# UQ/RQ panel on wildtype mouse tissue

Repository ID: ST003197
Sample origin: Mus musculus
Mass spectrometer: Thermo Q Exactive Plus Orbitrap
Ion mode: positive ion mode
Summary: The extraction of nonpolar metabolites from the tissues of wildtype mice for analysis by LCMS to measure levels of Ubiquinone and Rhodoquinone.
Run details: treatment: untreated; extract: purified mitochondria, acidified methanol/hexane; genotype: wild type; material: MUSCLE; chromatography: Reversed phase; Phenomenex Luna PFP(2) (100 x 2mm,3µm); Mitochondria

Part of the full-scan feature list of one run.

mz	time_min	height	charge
797.214	0.57	2.0e4	-
743.205	0.57	1.6e4	-
762.332	0.57	1.6e4	-
784.292	0.57	1.4e4	-
639.261	0.57	4.3e4	-
775.239	0.57	1.6e4	-
627.262	0.58	2.6e4	-
650.196	0.58	1.5e4	-
759.223	0.59	1.8e4	-
802.315	0.59	1.7e4	-
760.200	0.61	1.5e4	-
730.395	0.61	1.7e4	-
730.404	0.62	1.6e4	1
688.349	0.62	1.5e4	1
670.235	0.62	2.0e4	-
648.251	0.63	1.8e4	-
685.203	0.63	1.6e4	-
708.501	0.64	2.0e4	-
657.154	0.64	1.7e4	1
641.184	0.65	4.8e4	1
621.183	0.65	3.8e4	-
611.231	0.65	2.6e4	-
693.131	0.65	1.8e4	1
759.236	0.65	1.9e4	-
613.204	0.65	5.4e4	-
783.405	0.65	1.9e4	1
784.537	0.66	2.9e4	-
616.465	0.66	2.4e4	-
600.313	0.67	3.4e4	1
755.286	0.67	2.2e4	-
757.283	0.67	2.6e4	-
726.287	0.67	1.8e4	1
785.534	0.68	2.3e4	-
704.305	0.68	1.7e4	-
871.603	0.68	1.7e4	-
610.174	0.68	1.6e4	-
752.283	0.68	1.5e4	-
844.585	0.68	1.5e4	1
810.587	0.69	1.7e4	-
868.589	0.69	1.5e4	1
870.599	0.69	3.5e4	-
784.526	0.69	4.7e4	-
785.405	0.69	1.7e4	-
617.196	0.69	1.6e4	-
737.262	0.69	6.0e4	1
669.332	0.69	3.2e4	-
670.325	0.69	2.0e4	-
674.508	0.69	1.6e4	-
623.368	0.70	7.2e4	1
701.288	0.70	6.6e4	1
691.335	0.70	4.1e4	1
759.223	0.70	3.6e4	-
792.401	0.70	2.2e4	1
713.319	0.70	1.6e4	-
764.392	0.70	3.5e4	1
638.157	0.70	2.9e4	-
831.400	0.70	1.6e4	1
621.209	0.70	1.6e4	-
617.191	0.70	1.5e4	-
640.173	0.70	1.5e4	1
661.313	0.70	1.4e4	-
853.378	0.70	1.4e4	-
610.185	0.70	1.4e4	-
786.384	0.70	1.4e4	-
693.305	0.70	3.5e4	1
743.275	0.70	1.8e4	1
761.224	0.70	1.7e4	1
618.191	0.70	1.5e4	-
686.192	0.70	3.4e4	1
688.173	0.70	2.0e4	-
616.186	0.71	4.2e4	-
638.262	0.71	3.1e4	1
638.170	0.71	2.8e4	1
632.226	0.71	2.5e4	1
771.514	0.71	2.0e4	1
789.628	0.71	1.7e4	-
622.200	0.71	1.6e4	1
644.496	0.71	1.4e4	-
648.206	0.71	2.0e4	-
732.552	0.71	2.0e4	1
644.190	0.72	3.0e4	1
646.197	0.73	1.5e4	1
604.216	0.74	2.3e4	1
602.206	0.74	2.2e4	1
812.518	0.74	1.4e4	-
606.297	0.77	3.2e4	1
610.178	0.78	2.1e4	-
959.611	0.79	4.2e4	1
642.269	0.80	1.6e4	-
652.295	0.81	1.5e4	1
628.285	0.81	1.5e4	1
658.234	0.82	2.1e4	-
612.308	0.82	1.4e4	-
660.494	0.82	1.5e4	1
616.464	0.84	1.8e4	1
791.562	0.84	2.2e4	-
884.596	0.84	1.7e4	1
840.567	0.85	3.8e4	1
810.592	0.85	1.5e4	-
640.072	0.86	1.7e4	-
836.060	0.87	1.5e4	-
797.550	0.88	3.4e4	1
857.566	0.88	2.1e4	2
879.579	0.88	1.6e4	1
791.557	0.88	2.8e4	-
836.535	0.89	3.6e4	1
789.469	0.89	3.1e4	-
846.622	0.89	1.4e4	-
610.185	0.89	1.8e4	-
764.526	0.89	1.4e4	-
835.563	0.89	2.7e4	-
810.590	0.89	1.5e4	-
836.054	0.90	2.0e4	-
813.533	0.90	3.4e4	2
929.776	0.91	1.8e4	-
814.537	0.92	3.4e4	-
791.543	0.92	3.3e4	-
792.028	0.92	2.3e4	-
789.627	0.93	1.7e4	-
769.514	0.93	3.4e4	2
747.492	0.94	2.7e4	-
725.487	0.94	2.3e4	-
854.582	0.94	1.7e4	-
768.557	0.94	1.9e4	-
748.001	0.95	2.1e4	-
703.464	0.95	1.7e4	-
816.709	0.96	1.5e4	-
725.989	0.96	1.8e4	-
810.572	0.97	2.8e4	1
760.221	0.97	2.5e4	-
764.534	0.97	2.0e4	-
776.574	0.98	2.1e4	1
767.558	0.99	2.8e4	-
732.551	0.99	3.4e4	1
722.505	1.01	4.1e4	1
746.577	1.02	1.6e4	-
644.496	1.02	6.6e4	1
749.532	1.02	1.7e4	-
812.516	1.02	2.2e4	-
810.590	1.02	1.6e4	-
688.522	1.03	4.1e4	1
835.608	1.03	1.9e4	-
678.480	1.04	4.2e4	-
679.484	1.05	1.7e4	-
812.513	1.07	1.9e4	-
634.454	1.07	4.5e4	1
740.546	1.08	1.6e4	-
954.789	1.10	1.5e4	-
810.586	1.10	1.5e4	-
627.538	1.10	2.2e4	-
834.243	1.12	2.0e4	-
684.203	1.13	4.0e4	-
702.537	1.13	3.5e4	-
821.576	1.13	1.5e4	2
784.590	1.14	1.4e4	-
837.541	1.14	1.6e4	-
703.541	1.14	1.6e4	-
746.570	1.14	3.0e4	-
810.592	1.15	1.5e4	-
799.559	1.16	3.0e4	2
800.563	1.16	1.5e4	-
660.494	1.17	1.4e4	-
816.699	1.17	1.4e4	-
833.243	1.17	2.1e4	-
672.530	1.17	2.0e4	1
658.511	1.17	7.4e4	1
783.573	1.18	1.6e4	-
777.547	1.18	4.9e4	2
764.534	1.19	1.9e4	-
610.185	1.19	2.3e4	-
755.533	1.20	6.6e4	1
805.547	1.20	1.5e4	-
756.034	1.21	4.8e4	2
616.478	1.22	1.5e4	-
733.519	1.23	7.5e4	2
755.536	1.24	1.5e4	-
712.509	1.25	3.0e4	-
848.634	1.25	2.0e4	1
763.605	1.27	1.4e4	-
752.542	1.27	1.4e4	-
740.543	1.28	1.6e4	-
804.606	1.29	2.7e4	1
834.242	1.33	1.7e4	-
837.540	1.33	1.6e4	-
720.558	1.34	1.5e4	1
716.553	1.37	6.1e4	1
789.626	1.38	2.4e4	-
601.439	1.40	6.8e4	1
795.566	1.40	1.6e4	-
601.942	1.41	5.3e4	1
740.548	1.41	1.4e4	-
622.104	1.42	1.7e4	3
651.536	1.42	2.3e4	1
644.496	1.43	1.4e4	-
685.205	1.44	2.7e4	-
815.542	1.45	1.7e4	-
812.521	1.45	2.2e4	-
607.429	1.45	1.8e4	3
607.096	1.46	1.6e4	1
862.649	1.47	2.3e4	1
